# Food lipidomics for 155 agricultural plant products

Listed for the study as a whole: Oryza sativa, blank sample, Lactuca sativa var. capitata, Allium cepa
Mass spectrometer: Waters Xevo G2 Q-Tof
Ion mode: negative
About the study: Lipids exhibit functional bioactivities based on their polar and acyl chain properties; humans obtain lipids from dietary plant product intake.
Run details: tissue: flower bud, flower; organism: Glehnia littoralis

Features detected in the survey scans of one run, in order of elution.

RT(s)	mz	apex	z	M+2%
599	300.207	3.6e2	-	-
599	758.452	3.8e2	-	-
599	756.446	3.3e2	-	-
599	106.043	2.9e2	-	-
599	699.493	8.2e2	-	-
599	696.475	5.0e2	-	-
599	734.452	2.3e2	-	-
600	124.053	2.5e2	-	-
600	127.050	3.2e2	-	-
601	187.942	8.7e2	-	-
601	322.712	8.0e2	-	-
601	757.449	2.3e2	-	-
601	136.054	2.7e2	-	-
601	672.474	8.2e2	-	-
601	758.468	5.2e2	-	-
601	696.466	3.7e2	-	-
602	195.811	8.2e2	-	-
602	159.975	2.7e2	-	-
602	109.038	8.4e2	-	-
602	101.937	3.4e2	-	-
602	221.838	3.3e2	-	-
602	144.881	7.3e2	-	-
602	164.835	3.7e2	-	-
603	299.202	7.6e2	-	-
603	699.503	4.6e2	-	-
603	674.488	2.3e2	-	-
603	139.005	3.8e2	-	-
603	701.503	3.2e2	-	-
603	221.850	2.9e2	-	-
603	693.452	2.8e2	-	-
604	187.945	3.9e2	-	-
604	760.477	3.0e2	-	-
604	700.497	4.2e2	-	-
604	299.198	9.2e2	-	-
604	696.471	4.2e2	-	-
604	734.466	3.8e2	-	-
604	758.456	3.3e2	-	-
605	324.713	3.8e2	-	-
605	219.848	5.5e2	-	-
605	322.717	4.2e2	-	-
